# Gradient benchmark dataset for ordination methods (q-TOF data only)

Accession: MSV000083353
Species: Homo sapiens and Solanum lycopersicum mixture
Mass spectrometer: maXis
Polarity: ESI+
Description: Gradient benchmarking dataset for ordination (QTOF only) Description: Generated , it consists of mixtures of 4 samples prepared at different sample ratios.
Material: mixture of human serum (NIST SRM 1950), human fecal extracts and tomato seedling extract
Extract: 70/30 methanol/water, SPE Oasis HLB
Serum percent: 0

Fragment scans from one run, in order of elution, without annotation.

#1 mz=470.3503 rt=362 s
over 33%: 85.0266, 131.0853, 155.0110, 183.0650, 175.1452, 91.0537, 144.0993, 105.0689, 98.9841, 189.1649, 117.0692, 157.1009, 145.1023, 133.1004
8 to 33%: 201.1632, 93.0700, 161.1315, 171.1178, 327.2852, 159.1180, 95.0853, 187.1484, 119.0844, 185.1339, 109.1017, 215.1774, 121.1022, 143.0858, 128.0624, 129.0663, 173.1347, 159.0811, 205.1608, 235.1714, 169.1001, 193.1571

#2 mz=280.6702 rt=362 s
over 33%: 184.0741, 216.9784, 190.9630, 104.1055
8 to 33%: 172.9530, 198.9661, 131.0009, 154.9400, 112.9894, 228.9786, 180.9576, 136.9310, 162.9443, 167.0231, 125.0007, 149.0118, 163.0140
up to 8%: 214.9630, 118.9186, 192.9588, 210.9701, 244.0281, 93.0670, 246.9901, 185.0744, 208.9721, 232.9698, 105.0704, 123.1171, 91.0509, 254.9896, 213.1257, 98.9864, 276.0597, 189.0413, 181.0242

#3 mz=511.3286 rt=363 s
over 33%: 339.2897
8 to 33%: 340.2933, 155.0106
up to 8%: 98.9830, 173.0218, 184.0747, 265.2525, 247.2407

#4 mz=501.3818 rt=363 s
over 33%: 499.3699, 443.2550
8 to 33%: 144.0839, 340.3021, 499.3280, 180.0672, 444.2675, 192.1849, 469.3719, 195.0961, 197.0743, 263.1620, 250.0769, 441.3285, 232.0592, 96.0456, 442.2408, 135.1171, 111.1205, 411.2348, 113.0645

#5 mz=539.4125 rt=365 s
over 33%: 144.0809
8 to 33%: 379.3117, 145.0837, 236.2378, 408.3123, 380.3173
up to 8%: 248.2373, 390.3000, 348.2939

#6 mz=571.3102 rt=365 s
over 33%: 486.1889, 310.1448, 192.1030, 338.1429, 458.1958, 201.0541, 373.1105, 336.1590
8 to 33%: 487.1915, 112.0758, 255.0644, 345.1125, 225.0549, 251.0712, 374.1093, 401.1004, 339.1420, 402.1073, 229.0468, 319.1017, 166.0838, 315.1064, 459.1982, 161.0573, 185.0620, 343.0992, 375.2181, 286.1448, 149.0246, 194.1200, 135.0445, 173.0584, 569.3653
up to 8%: 311.1520, 253.0829, 289.0922

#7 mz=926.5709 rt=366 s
over 33%: 484.2200, 371.1391, 597.3038, 668.3428
8 to 33%: 485.2271, 274.0873, 456.2307, 598.3066, 343.1445, 143.1190, 810.4229, 669.3514, 372.1419, 171.1129, 739.3781, 260.1647, 203.1389, 242.1498, 491.2718, 599.3027, 896.5200, 584.3445, 324.2269, 486.2223, 228.1312, 419.2738, 359.2248, 825.4901, 270.1794
up to 8%: 172.1145, 740.3817, 596.3717, 826.4804, 497.3158, 654.4072, 400.2198

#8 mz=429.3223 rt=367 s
over 33%: 411.2906, 393.2796, 267.1745
8 to 33%: 315.2329, 229.1605, 412.2944, 285.1853, 173.0957, 181.1223, 185.1335, 297.2215, 165.1266, 145.1013, 199.1488, 183.1183, 225.1639, 247.1702, 159.1156, 239.1810, 107.0850, 295.2064, 133.0999, 161.1328, 394.2829, 249.1646, 197.1322, 187.1481, 121.0645, 173.1331, 147.1177, 211.1484, 125.0961, 201.1627, 203.1434, 109.0650, 189.1270

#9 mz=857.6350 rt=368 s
over 33%: 429.3006
8 to 33%: 315.2321, 430.3040, 411.2901, 412.2951, 297.2214
up to 8%: 316.2369, 393.2789, 431.3085, 229.1601

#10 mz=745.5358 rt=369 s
over 33%: 317.2085
8 to 33%: 318.2122, 321.2388
up to 8%: 649.4470, 319.2281

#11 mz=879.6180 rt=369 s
over 33%: 451.2821, 469.2935
8 to 33%: 452.2846, 470.2975, 451.2364
up to 8%: 429.2966, 419.2819, 453.2827, 501.3526, 155.0762, 471.2964, 437.1920, 403.3117, 299.1407, 381.1958, 449.2509, 481.2913, 430.3061, 487.3514, 415.3065

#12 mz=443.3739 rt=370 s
over 33%: 165.0917
8 to 33%: 149.0947, 191.1027, 205.1240, 196.0632, 107.0849, 147.1144, 231.1395, 95.0861, 163.1100, 109.1014, 201.1590, 173.1304, 121.1008, 217.1269
up to 8%: 189.0886, 206.1291, 137.0938, 204.1131, 187.1500, 203.1048, 151.0738, 203.1765, 106.0705, 215.1879, 133.1008, 189.1214, 161.1352, 163.1555, 231.1757, 178.0480, 119.0823, 199.1138, 249.1922, 211.1414, 166.0939

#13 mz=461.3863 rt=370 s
over 33%: 165.0913
8 to 33%: 191.1076, 177.0903, 203.1093, 205.1230, 166.0917, 189.1298
up to 8%: 151.0737, 231.1345, 119.0831, 229.1200, 217.1185, 196.1168, 179.1039, 109.0985, 149.0906, 163.0957, 425.3349, 123.1146, 189.0910, 175.0774, 164.0791, 413.2526, 95.0886, 165.0537, 191.1776, 283.2466, 137.1312, 245.1632, 137.0915, 192.1110, 207.1557, 459.3445, 178.0426, 178.0970, 257.1721

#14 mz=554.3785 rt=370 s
over 33%: 151.0749, 191.1069
8 to 33%: 205.1219, 189.1295, 126.0208
up to 8%: 175.1139, 177.0908, 165.0934, 206.1253, 152.0806, 153.0829, 161.0996, 429.3383, 144.0629, 404.2890, 531.2653, 187.1094

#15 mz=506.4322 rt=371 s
over 33%: 104.1065
8 to 33%: 132.1011
up to 8%: 184.0732, 105.1077, 503.3549, 133.1075

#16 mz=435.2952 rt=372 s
over 33%: 195.0624, 137.0605, 375.2509, 397.3084, 189.1633, 253.1949, 182.0551, 271.2054
8 to 33%: 201.1634, 213.1644, 145.1018, 272.2094, 203.1785, 283.2383, 161.1301, 177.0907, 306.1808, 107.0817, 251.1260, 131.0853, 133.1008, 273.2182, 175.1460, 165.0469, 109.1012, 196.0659, 159.1165, 191.1106, 255.2153, 254.1981, 199.1565, 147.1081, 173.1364, 214.0485, 233.1525, 398.3153

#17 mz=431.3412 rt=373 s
over 33%: 271.2066, 253.1958
8 to 33%: 157.1036, 272.2100, 255.2104, 159.1149, 175.1121, 273.2189, 254.2000, 121.1003, 145.0960, 413.3065, 173.1295, 133.1013, 211.1467
up to 8%: 135.1160, 213.1609, 197.1286, 397.3134, 251.1853, 131.0854, 177.0934, 185.1317, 274.2245, 227.1820, 143.0817, 134.0603, 95.0807, 289.2091, 171.1169, 189.1629, 183.1193, 368.3295, 165.0935, 199.1467, 107.0861

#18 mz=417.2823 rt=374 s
over 33%: 137.0596, 177.0908, 357.2419, 109.1019, 165.0938, 191.1085
8 to 33%: 415.2391, 151.0785, 315.2309, 313.2090, 255.2131, 178.0985, 123.0787, 197.0787, 339.2279, 337.2021, 155.0152, 93.0630, 177.1662, 107.0882, 317.2470, 401.2673, 209.1528, 360.3242, 215.1770, 190.9681, 227.0659, 293.1491, 213.0822, 97.0263, 379.1852, 269.1066, 204.1095, 152.0348, 363.2250, 163.0723

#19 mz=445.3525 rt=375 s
over 33%: 151.0755, 191.1072
8 to 33%: 196.0597, 152.0788, 205.1213, 429.3854
up to 8%: 178.0518, 165.0889, 149.0915, 177.0952, 203.1068, 192.1094, 163.1143, 173.1371, 189.0874

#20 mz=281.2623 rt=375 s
over 33%: 95.0850, 109.1003, 91.0540, 119.0846, 147.1181, 107.0855, 105.0707, 123.1171, 133.1017, 93.0693
8 to 33%: 137.0978, 97.1005, 121.1012, 149.1327, 175.1502, 109.0653, 123.0790, 111.0797, 135.1151, 161.1340, 189.1656, 137.1318, 219.2064, 163.1489, 221.2290, 246.2329, 245.2320, 148.1195, 97.0620, 151.1123, 92.0568, 120.0894, 203.1772, 165.1626, 81.0697, 150.1328

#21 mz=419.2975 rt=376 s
over 33%: 417.2606, 357.2387
8 to 33%: 358.2454, 359.2543, 317.2488, 177.0913, 401.2599, 341.2547, 351.1860, 321.1446, 339.2256
up to 8%: 369.1990, 133.0987, 175.1484, 360.2515, 402.2703, 315.2224, 110.1051, 109.1033, 163.0816, 205.1268, 193.1296, 221.0562, 165.0882, 151.0775, 125.0202, 357.1917, 255.2143, 215.1849, 119.0892, 318.2501, 355.2061, 359.2071, 137.0611, 333.1444, 104.1065

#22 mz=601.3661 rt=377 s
over 33%: 341.3050
8 to 33%: 342.3081, 155.0104
up to 8%: 261.0363, 98.9830, 343.3136, 173.0178, 335.0721

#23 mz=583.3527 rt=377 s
over 33%: 155.0114, 341.3070
8 to 33%: 98.9835, 267.2738, 317.0599, 558.0323
up to 8%: 156.0066, 565.3277, 184.0746, 109.1009, 180.0974, 581.3290, 95.0725, 342.3098, 165.0919, 149.0938, 299.1366, 231.1022, 421.2744, 226.0903, 248.2432, 341.2616, 581.4303, 247.0918, 304.9770

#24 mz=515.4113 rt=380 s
over 33%: 144.0809, 512.3337, 513.3396, 355.3120
8 to 33%: 177.1281, 341.2903, 136.0391, 236.0919, 494.3236, 212.2344, 154.0500, 224.2376, 135.1151, 323.2716, 149.1277, 203.1829, 495.3319, 163.1457, 342.2878, 356.3148, 161.1281, 155.0553, 137.0456
up to 8%: 250.1090, 245.1905, 276.1218, 213.1650, 187.1522, 304.1551, 163.1122, 486.3964, 147.1178, 159.1153, 324.2727, 150.1341, 417.2603

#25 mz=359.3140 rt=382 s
over 33%: 135.1168, 149.1320, 121.0990, 107.0857, 133.0990, 95.0859
8 to 33%: 147.1163, 195.1389, 249.1850, 109.1016, 163.1474, 177.1269, 175.1490, 159.1161, 161.1320, 203.1814, 217.1934, 105.0674, 177.1626, 187.1486, 93.0709, 153.0902, 149.0968, 119.0841, 167.1090, 136.1173, 189.1668, 191.1776, 263.2043, 163.1126, 173.1318, 250.1865, 191.1451, 323.2711, 241.1963, 123.1139

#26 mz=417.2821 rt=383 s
over 33%: 315.2312, 370.3092, 357.2410
8 to 33%: 339.2269, 137.0594, 177.0896, 316.2325, 358.2409, 387.3392, 400.3245
up to 8%: 371.3152, 161.1306, 318.2758, 150.0918, 201.1645, 147.1157, 109.0997, 151.1096, 159.1172, 340.2286, 191.1056, 356.3286, 149.1311, 415.2417, 302.2850, 121.0993, 215.1820, 323.2715, 253.1958, 328.2652, 173.1302, 145.0985, 157.1039, 134.0942, 122.0646, 211.1534

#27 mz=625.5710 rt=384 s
over 33%: 622.0292, 623.0320
8 to 33%: 540.0078, 624.0359, 295.2645, 477.9915, 541.0081
up to 8%: 393.9715, 475.9943, 558.0186, 415.9777, 121.1004, 413.9771, 277.2532, 109.1011, 259.2426, 478.9899, 331.9522, 559.0239, 455.9905, 476.9990, 296.2659, 135.1154

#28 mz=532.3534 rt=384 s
over 33%: 372.2530, 354.2429
8 to 33%: 373.2559, 242.1165
up to 8%: 260.1281, 355.2455, 166.0497, 326.2491, 219.2116, 216.1406, 135.1171

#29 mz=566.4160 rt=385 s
over 33%: 165.0915
8 to 33%: 427.3581, 166.0936, 205.1227
up to 8%: 177.0892, 428.3584, 191.1067

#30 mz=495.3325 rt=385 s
over 33%: 155.0107
8 to 33%: 98.9830, 229.0449
up to 8%: 173.0210, 184.0739, 156.0165, 454.3859

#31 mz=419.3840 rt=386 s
over 33%: 370.3108, 417.2610
8 to 33%: 371.3141, 387.3356, 357.2407, 315.2322, 95.0860, 215.1806, 150.0922, 165.0907
up to 8%: 121.1027, 328.2702, 369.3352, 161.1317, 370.2567, 163.1471, 163.0810, 164.1020, 316.2396, 372.3144, 388.3438, 177.0905, 133.1015, 136.1215, 137.0590, 199.1487, 110.0653, 220.1736, 168.9367, 122.0589, 107.0834, 191.1104, 165.1129, 149.0984, 170.9359, 358.2542

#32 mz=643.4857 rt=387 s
over 33%: 317.2084
8 to 33%: 318.2127, 349.2366

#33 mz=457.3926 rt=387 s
over 33%: 165.0912, 189.1663, 439.3582, 203.1787, 235.1686, 440.3598, 221.1915, 191.1750, 217.1581, 144.0796
8 to 33%: 147.1154, 95.0855, 187.1449, 175.1496, 421.3437, 133.1004, 177.1628, 121.0997, 285.2199, 185.1329, 123.1171, 149.1362, 159.1129, 455.3880, 163.1507, 271.2060, 231.1752, 236.1774, 250.0709, 324.2946, 173.1345, 197.1347, 137.0586, 145.1014, 215.1764, 396.3416

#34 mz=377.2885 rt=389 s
over 33%: 205.1236, 187.1126
8 to 33%: 299.2365, 133.1015, 317.2510, 145.1016, 131.0854, 129.0689, 169.0993, 337.2060, 159.1143, 171.1163, 211.1516, 143.0855, 103.0353, 147.1188, 155.0826, 135.0452, 177.0554, 188.1137, 119.0870, 185.1327, 93.0688, 105.0690, 81.0362, 141.0685, 338.2156, 135.1130, 281.2223, 95.0482
up to 8%: 199.1487, 206.1335, 273.2268, 231.2098, 183.1192, 148.9862

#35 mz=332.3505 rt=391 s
over 33%: 119.0849, 212.2368
8 to 33%: 117.0689, 91.0557, 330.3406, 120.0876
up to 8%: 121.0640, 220.1192, 235.0133, 285.8654

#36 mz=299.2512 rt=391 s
over 33%: 186.2201, 158.1919
8 to 33%: 159.1146, 187.2226, 184.2068, 172.1240, 199.1067, 131.0795, 133.0955, 267.0009, 115.9650, 80.0574

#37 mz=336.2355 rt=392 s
over 33%: 136.0392
8 to 33%: 108.0426, 318.2094, 154.0488, 110.0589, 138.0574, 137.0446, 109.0493, 319.2093
up to 8%: 206.0789, 109.0977, 211.1406, 292.2333, 234.1142, 95.0865

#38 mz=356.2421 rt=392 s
over 33%: 135.0440
8 to 33%: 131.0482, 161.0605, 136.0456, 103.0545
up to 8%: 175.0747, 187.0752, 185.0580, 143.0505, 135.1165, 133.0636, 185.0931, 132.0524, 129.0667, 234.1828, 117.0682

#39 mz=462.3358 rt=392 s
over 33%: 338.1873, 266.1914, 198.1282, 406.2500, 270.1261, 211.1364, 210.1288
8 to 33%: 334.2549, 279.1985, 278.1916, 264.1734, 339.1897, 271.1282, 407.2540, 282.1257, 212.1416, 199.1311, 267.1936, 224.1471, 149.0948, 196.1124, 165.0868
up to 8%: 151.0733, 265.1753, 130.0662, 171.0937, 258.1240, 335.2525, 213.1398, 222.1274, 326.1914, 350.1853, 251.1632, 223.1335, 250.1591, 197.1168

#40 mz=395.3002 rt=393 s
over 33%: 317.2475, 193.1207
8 to 33%: 147.1137, 129.0697, 131.0848, 165.1265, 105.0666, 93.0687, 121.1016, 149.1338, 145.1032, 153.1242, 123.1205, 157.0981, 167.1451, 119.0827, 251.1804, 133.1001, 318.2549, 183.1159, 161.1311, 107.0878, 149.1003, 135.0813, 91.0543, 155.0804, 161.0955, 147.0834, 175.1102, 143.0808, 188.1254, 128.0628, 81.0342, 95.0505, 109.1032, 211.1467
